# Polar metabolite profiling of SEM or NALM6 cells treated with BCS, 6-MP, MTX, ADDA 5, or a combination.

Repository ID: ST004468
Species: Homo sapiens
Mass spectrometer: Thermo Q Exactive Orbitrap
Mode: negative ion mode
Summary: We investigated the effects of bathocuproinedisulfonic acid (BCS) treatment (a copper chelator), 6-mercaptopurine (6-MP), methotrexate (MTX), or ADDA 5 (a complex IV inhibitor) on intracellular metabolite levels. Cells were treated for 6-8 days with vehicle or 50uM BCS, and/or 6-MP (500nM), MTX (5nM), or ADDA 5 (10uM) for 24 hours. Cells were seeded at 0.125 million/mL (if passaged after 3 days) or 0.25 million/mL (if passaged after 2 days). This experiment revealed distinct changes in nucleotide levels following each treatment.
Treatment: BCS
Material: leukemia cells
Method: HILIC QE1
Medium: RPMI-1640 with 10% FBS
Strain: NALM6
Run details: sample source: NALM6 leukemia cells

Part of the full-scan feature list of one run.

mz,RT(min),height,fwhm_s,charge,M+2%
247.978,3.74,3.4e6,35,-,-
394.923,3.74,3.3e6,29,-,-
335.017,3.74,2.8e6,25,-,-
134.047,3.74,2.8e6,10,-,-
88.105,3.74,2.4e6,27,-,-
153.007,3.74,1.7e6,8,-,-
261.670,3.76,2.4e6,49,-,-
258.631,3.76,7.3e5,8,-,-
398.957,3.77,5.2e6,29,-,-
91.728,3.77,2.9e6,25,-,-
305.979,3.77,2.6e6,5,-,-
170.980,3.77,1.9e6,8,-,-
395.008,3.79,4.4e6,17,-,-
176.984,3.79,3.7e6,11,-,-
94.996,3.79,2.9e6,10,-,-
263.972,3.79,2.8e6,5,-,-
258.028,3.79,1.5e6,5,-,-
262.984,3.81,2.0e6,11,-,-
261.662,3.81,2.0e6,51,-,-
154.997,3.82,4.6e6,22,-,-
139.985,3.82,4.5e6,63,-,-
198.002,3.82,3.8e6,13,-,-
226.010,3.82,3.6e6,10,-,-
92.998,3.82,2.5e6,21,-,-
237.977,3.82,2.4e6,19,-,-
261.991,3.82,2.2e6,8,-,-
124.987,3.82,2.2e6,17,-,-
257.944,3.82,1.9e6,3,-,-
174.099,3.82,1.5e6,11,-,-
168.046,3.85,4.6e6,16,-,-
258.012,3.85,4.0e6,17,-,-
138.980,3.85,3.9e6,10,-,-
795.938,3.85,3.9e6,17,-,-
233.977,3.85,3.8e6,6,-,-
167.005,3.85,3.0e6,6,-,-
813.923,3.85,2.5e6,6,-,-
128.035,3.85,2.4e6,6,-,-
201.021,3.87,4.3e6,41,-,-
241.975,3.87,2.9e6,6,-,-
174.015,3.87,2.0e6,8,-,-
302.015,3.87,1.6e6,19,-,-
87.997,3.90,4.9e6,41,-,-
306.967,3.90,4.8e6,13,-,-
790.864,3.90,3.1e6,6,-,-
229.016,3.90,3.0e6,21,-,-
189.979,3.90,2.8e6,6,-,-
230.995,3.90,1.8e6,6,-,-
257.948,3.90,1.7e6,10,-,-
236.969,3.92,3.9e6,33,-,-
259.970,3.92,3.9e6,6,-,-
87.995,3.92,3.4e6,52,-,-
200.013,3.92,3.3e6,60,-,-
173.007,3.92,3.2e6,14,-,-
226.010,3.92,3.1e6,19,-,-
154.004,3.92,3.1e6,10,-,-
286.972,3.92,1.4e6,10,-,-
275.014,3.92,1.1e6,5,-,-
394.752,3.95,2.9e6,11,-,-
243.990,3.95,2.3e6,11,-,-
625.950,3.98,3.0e6,6,-,-
76.748,3.98,1.5e6,6,-,-
245.972,4.00,3.4e6,8,-,-
394.923,4.03,3.4e6,6,-,-
395.015,4.03,2.5e6,9,-,-
263.972,4.03,2.0e6,6,-,-
242.005,4.03,1.6e6,7,-,-
174.002,4.06,4.7e6,60,-,-
220.974,4.06,3.9e6,4,-,-
229.016,4.06,3.0e6,4,-,-
205.974,4.06,3.0e6,10,-,-
156.001,4.06,2.9e6,13,-,-
126.986,4.06,2.8e6,11,-,-
241.974,4.06,2.3e6,4,-,-
244.008,4.06,2.0e6,5,-,-
309.993,4.06,1.5e6,3,-,-
262.978,4.06,1.2e6,5,-,-
310.977,4.08,1.9e6,11,-,-
345.002,4.08,8.0e5,3,-,-
82.996,4.08,4.8e6,6,-,-
197.481,4.08,3.4e6,6,-,-
262.983,4.08,3.4e6,7,-,-
258.998,4.08,3.2e6,8,-,-
189.979,4.08,3.1e6,8,-,-
202.005,4.08,1.3e6,6,-,-
303.007,4.08,8.9e5,6,-,-
289.982,4.08,6.2e5,6,-,-
78.906,4.14,4.6e6,10,-,-
129.019,4.14,4.4e6,10,-,-
176.984,4.14,2.8e6,11,-,-
426.955,4.14,1.5e6,8,-,-
310.987,4.14,6.9e5,6,-,-
398.956,4.16,5.1e6,7,-,-
426.938,4.16,5.0e6,4,-,-
277.996,4.16,4.8e6,4,1,-
382.965,4.16,3.7e6,8,-,-
260.969,4.16,3.6e6,6,-,-
335.017,4.16,1.7e6,13,-,-
275.013,4.16,1.6e6,6,-,-
236.969,4.16,3.8e6,5,-,-
641.945,4.18,4.0e6,7,-,-
626.953,4.19,2.2e6,5,-,-
91.728,4.19,2.1e6,14,-,-
395.023,4.19,1.7e6,6,-,-
364.992,4.19,1.2e6,11,-,-
82.996,4.27,4.6e6,14,-,-
410.961,4.27,3.5e6,6,-,-
426.938,4.27,2.0e6,5,-,-
322.981,4.27,1.3e6,5,-,-
335.017,4.27,1.2e6,5,-,-
286.972,4.27,1.0e6,4,-,-
262.979,4.27,8.3e5,5,-,-
244.009,4.27,8.2e5,5,-,-
305.979,4.27,7.4e5,5,-,-
198.986,4.30,1.8e6,8,-,-
184.979,4.35,8.9e5,6,-,-
275.013,4.35,7.7e5,10,-,-
228.997,4.38,5.0e6,4,-,-
236.969,4.38,4.1e6,4,-,-
260.969,4.38,4.0e6,9,-,-
234.970,4.38,4.0e6,9,-,-
225.997,4.38,3.6e6,9,-,-
226.010,4.38,3.0e6,9,-,-
321.986,4.38,2.9e6,3,-,-
235.978,4.38,2.2e6,8,-,-
310.978,4.38,1.7e6,3,-,-
263.972,4.38,1.5e6,3,-,-
237.977,4.38,1.3e6,8,-,-
335.017,4.38,1.1e6,10,-,-
246.970,4.38,9.8e5,3,-,-
185.969,4.40,4.2e6,8,-,-
197.977,4.40,4.1e6,6,-,-
410.960,4.43,4.7e6,6,-,-
258.008,4.43,4.1e6,8,-,-
322.980,4.43,2.8e6,4,-,-
394.923,4.43,2.2e6,6,-,-
220.974,4.43,2.1e6,8,-,-
258.016,4.43,1.8e6,5,-,-
241.974,4.43,1.5e6,8,-,-
302.015,4.43,1.2e6,10,-,-
244.008,4.43,1.1e6,8,-,-
286.972,4.43,9.7e5,10,-,-
426.955,4.43,8.8e5,6,-,-
274.001,4.43,8.5e5,8,-,-
394.916,4.43,7.8e5,9,-,-
85.004,4.46,1.2e6,10,-,-
345.002,4.47,7.8e5,9,-,-
244.974,4.50,4.4e6,4,-,-
261.662,4.50,1.5e6,5,-,-
245.972,4.51,2.7e6,4,-,-
243.990,4.51,2.0e6,10,-,-
227.985,4.54,5.7e5,5,-,-
349.980,4.56,2.3e6,12,-,-
229.977,4.59,3.5e6,5,-,-
123.009,4.59,3.0e6,8,-,-
91.728,4.59,2.1e6,11,-,-
154.015,4.59,1.8e6,6,-,-
277.996,4.61,4.5e6,12,-,-
321.985,4.61,2.8e6,4,-,-
103.004,4.61,1.8e6,8,-,-
411.964,4.63,9.0e5,6,-,-
365.975,4.63,5.0e5,6,-,-
348.973,4.66,1.3e6,11,-,-
261.996,4.67,4.5e6,11,-,-
306.967,4.67,3.5e6,8,-,-
228.997,4.67,2.8e6,10,-,-
225.997,4.67,2.7e6,10,-,-
246.985,4.67,2.4e6,10,-,-
394.916,4.67,2.3e6,10,-,-
243.990,4.67,1.7e6,9,-,-
261.990,4.67,1.5e6,8,-,-
263.972,4.67,1.4e6,5,-,-
262.983,4.67,1.2e6,10,-,-
395.000,4.69,4.7e6,10,-,-
436.046,4.69,4.5e6,8,-,-
394.923,4.69,2.1e6,8,-,-
286.972,4.69,8.3e5,10,-,-
366.971,4.69,1.6e6,27,-,-
88.004,4.69,1.4e6,6,-,-
398.957,4.72,4.0e6,11,1,-
262.988,4.72,3.1e6,4,-,-
229.977,4.72,2.5e6,13,-,-
85.004,4.72,2.2e6,21,-,-
139.023,4.72,2.1e6,13,-,-
364.062,4.72,2.0e6,4,-,-
226.010,4.72,1.9e6,6,-,-
185.987,4.72,1.8e6,11,-,-
237.977,4.72,1.7e6,2,-,-
288.976,4.72,1.4e6,5,-,-
230.995,4.72,1.2e6,5,-,-
394.762,4.72,1.1e6,8,-,-
259.918,4.72,9.4e5,5,-,-
437.049,4.72,7.8e5,6,-,-
345.002,4.72,6.7e5,5,-,-
275.014,4.74,5.1e6,5,-,-
277.975,4.74,4.9e6,12,-,-
261.975,4.74,3.1e6,8,-,-
236.969,4.74,2.4e6,11,-,-
256.975,4.74,2.1e6,8,-,-
261.669,4.74,1.8e6,8,-,-
154.981,4.75,3.2e6,10,-,-
214.986,4.75,2.7e6,13,-,-
426.956,4.75,2.7e6,3,-,-
123.009,4.75,2.1e6,8,-,-
333.043,4.75,1.9e6,10,-,-
122.025,4.75,1.5e6,19,-,-
382.966,4.75,1.4e6,7,-,-
290.991,4.75,1.3e6,5,-,-
307.010,4.75,1.1e6,8,-,-
259.964,4.75,1.1e6,5,-,-
244.008,4.75,9.9e5,8,-,-
413.084,4.75,9.6e5,11,-,-
241.974,4.75,8.7e5,6,-,-
278.999,4.75,8.2e5,8,-,-
396.934,4.75,6.9e5,3,-,-
259.967,4.75,5.3e5,10,-,-
291.975,4.75,5.0e5,5,-,-
365.975,4.75,5.0e5,13,-,-
492.933,4.77,5.0e6,4,-,-
322.980,4.77,4.9e6,3,-,-
627.944,4.77,9.9e5,8,-,-
169.008,4.77,1.1e6,8,-,-
272.003,4.80,3.8e6,4,-,-
259.018,4.80,5.5e5,10,-,-
380.987,4.82,9.8e5,23,-,-
137.105,4.83,3.6e6,14,-,-
213.992,4.83,2.2e6,6,-,-
107.992,4.83,2.2e6,5,-,-
126.986,4.83,1.4e6,6,-,-
131.091,4.83,9.0e5,16,-,-
586.993,4.85,2.8e6,8,1,-
594.980,4.85,1.5e6,5,1,-
350.010,4.85,1.4e6,5,-,-
364.991,4.85,4.0e6,6,1,-
416.947,4.85,2.8e6,3,1,5
123.015,4.85,2.5e6,5,-,-
351.012,4.85,2.0e6,6,-,-
426.938,4.85,1.8e6,8,1,-
124.994,4.85,1.6e6,6,-,-
274.001,4.85,1.4e6,12,-,-
164.989,4.85,1.4e6,10,-,-
255.234,4.85,1.2e6,7,-,-
306.020,4.85,1.2e6,5,-,-
367.006,4.85,1.0e6,4,-,-
137.036,4.85,7.2e5,29,-,-
249.062,4.85,5.9e5,8,-,-
343.967,4.85,5.8e5,6,-,-
261.062,4.85,5.5e5,6,-,-
372.958,4.85,5.2e5,8,-,-
242.176,4.85,4.9e5,6,-,-
293.176,4.85,4.9e5,6,-,-
263.998,4.85,4.7e5,6,-,-
593.981,4.85,4.4e5,16,-,-
233.972,4.85,3.5e5,8,-,-
347.043,4.87,1.7e6,7,-,-
391.034,4.87,1.2e6,7,-,-
379.979,4.87,9.8e5,6,-,-
378.971,4.87,6.9e5,11,-,-
289.038,4.87,6.0e5,6,-,-
346.047,4.87,4.8e5,6,-,-
383.978,4.87,3.5e5,6,-,-
593.960,4.90,1.2e6,6,-,-
283.265,4.90,4.8e5,18,-,-
588.991,4.90,3.9e5,10,-,-
366.987,4.90,3.7e5,11,-,-
294.994,4.90,3.4e5,8,-,-
196.979,4.91,4.5e6,5,-,-
207.051,4.91,1.5e6,11,-,-
94.981,4.91,1.1e6,8,-,-
85.030,4.91,6.7e5,16,-,-
183.000,4.91,5.4e5,8,-,-
197.977,4.91,4.9e5,8,-,-
151.994,4.91,4.5e5,6,-,-
86.025,4.91,4.4e5,16,-,-
178.992,4.91,4.1e5,10,-,-
165.997,4.91,4.0e5,10,-,-
71.014,4.91,4.0e5,8,-,-
91.728,4.91,3.5e5,6,-,-
233.030,4.93,4.5e6,5,-,-
272.003,4.93,3.9e6,5,1,-
99.009,4.93,1.4e6,18,-,-
74.025,4.93,5.5e5,19,-,-
216.015,4.93,4.8e5,16,-,-
97.041,4.93,4.2e5,5,-,-
172.025,4.93,3.8e5,6,-,-
129.031,4.96,4.0e5,18,-,-
308.982,4.99,4.5e6,6,-,-
125.047,4.99,5.7e5,11,-,-
363.997,5.01,1.9e6,8,-,-
350.010,5.01,1.1e6,4,-,-
394.924,5.01,4.3e5,5,-,-
245.016,5.01,3.4e5,7,-,-
426.955,5.03,4.7e6,4,-,-
625.950,5.03,4.7e6,3,1,-
261.967,5.03,2.3e6,7,1,-
593.960,5.03,2.2e6,5,-,-
410.961,5.03,2.0e6,5,-,-
492.933,5.03,1.6e6,5,-,-
277.961,5.03,1.3e6,6,-,-
246.975,5.03,1.2e6,7,-,-
391.034,5.03,1.1e6,5,-,-
309.985,5.03,7.5e5,5,-,-
476.956,5.03,7.0e5,5,-,-
338.976,5.03,4.9e5,8,-,-
460.961,5.03,4.3e5,6,-,-
474.959,5.03,3.7e5,5,-,-
76.988,5.04,8.2e5,5,-,-
103.004,5.04,6.8e5,8,-,-
174.017,5.04,6.6e5,6,-,-
277.944,5.07,1.5e6,7,-,-
261.949,5.07,9.6e5,6,-,-
247.967,5.07,7.3e5,7,-,-
272.003,5.09,3.1e6,5,1,-
83.025,5.09,1.5e6,18,-,-
148.044,5.09,1.1e6,18,-,-
196.979,5.09,1.0e6,5,-,-
99.009,5.09,1.0e6,10,-,-
98.025,5.09,4.8e5,18,-,-
109.041,5.12,1.4e6,29,-,-
154.058,5.12,1.3e6,22,-,-
164.989,5.12,5.0e5,11,-,-
273.977,5.14,1.4e6,8,-,-
274.000,5.14,4.2e5,14,-,-
130.087,5.15,3.7e6,11,-,-
212.057,5.15,2.6e6,10,1,-
136.040,5.15,2.0e6,11,-,-
586.993,5.15,1.8e6,6,-,-
350.010,5.15,1.6e6,6,-,-
73.017,5.15,1.6e6,6,-,-
381.982,5.15,1.5e6,5,-,-
382.966,5.15,1.3e6,6,-,-
379.979,5.15,1.2e6,5,-,-
255.233,5.15,1.2e6,8,-,-
303.975,5.15,1.2e6,8,-,-
416.948,5.15,1.2e6,8,-,-
373.022,5.15,1.1e6,5,1,-
378.971,5.15,1.0e6,5,-,-
474.959,5.15,9.7e5,6,1,-
203.083,5.15,9.5e5,10,-,-
170.010,5.15,9.5e5,87,-,-
261.981,5.15,7.4e5,8,-,-
380.987,5.15,7.4e5,11,-,-
284.846,5.15,7.3e5,6,-,-
200.018,5.15,6.3e5,13,-,-
283.265,5.15,6.1e5,7,1,-
120.999,5.15,5.7e5,6,-,-
123.015,5.15,5.6e5,6,-,-
213.992,5.15,5.4e5,8,-,-
151.981,5.15,5.1e5,10,-,-
199.010,5.15,5.0e5,11,-,-
293.176,5.15,4.4e5,6,-,-
288.041,5.15,4.0e5,6,-,-
139.994,5.15,3.9e5,11,-,-
121.030,5.15,3.8e5,47,-,-
184.979,5.15,3.6e5,13,-,-
134.047,5.15,3.5e5,18,-,-
167.989,5.15,3.5e5,11,-,-
129.039,5.15,3.4e5,18,-,-
363.997,5.17,3.7e6,10,-,-
245.016,5.17,7.6e5,6,-,-
230.990,5.17,4.6e5,8,-,-
384.976,5.17,4.4e5,5,-,-
106.996,5.17,4.2e6,8,1,-
123.999,5.17,4.1e6,8,1,-
260.993,5.17,4.0e6,6,-,-
394.992,5.17,2.6e6,5,-,-
426.955,5.17,2.4e6,3,1,-
426.938,5.17,2.4e6,6,1,13
759.969,5.17,2.0e6,8,1,-
217.020,5.17,1.9e6,8,-,-
289.038,5.17,1.5e6,6,-,-
394.987,5.17,1.5e6,8,-,-
144.997,5.17,1.4e6,11,-,-
185.987,5.17,1.4e6,13,-,-
316.040,5.17,1.3e6,6,1,-
167.994,5.17,1.3e6,10,-,-
126.986,5.17,1.2e6,10,-,-
217.977,5.17,1.1e6,8,-,-
246.023,5.17,1.0e6,6,1,-
351.012,5.17,1.0e6,8,1,-
593.960,5.17,1.0e6,4,-,-
306.020,5.17,1.0e6,6,-,-
201.982,5.17,9.8e5,8,-,-
187.022,5.17,9.7e5,6,-,-
198.004,5.17,9.1e5,18,-,-
261.010,5.17,8.5e5,5,-,-
247.968,5.17,8.1e5,4,1,-
398.956,5.17,8.0e5,5,-,-
233.982,5.17,7.9e5,8,-,-
107.991,5.17,7.7e5,10,-,-
187.042,5.17,7.6e5,8,-,-
305.052,5.17,7.4e5,6,-,-
233.972,5.17,6.8e5,8,-,-
154.963,5.17,5.7e5,6,-,-
98.743,5.17,5.7e5,10,-,-
135.986,5.17,5.3e5,6,-,-
812.921,5.17,5.3e5,11,-,-
124.994,5.17,5.1e5,8,-,-
139.023,5.17,4.8e5,10,-,-
192.030,5.17,4.8e5,6,-,-
214.010,5.17,4.7e5,6,-,-
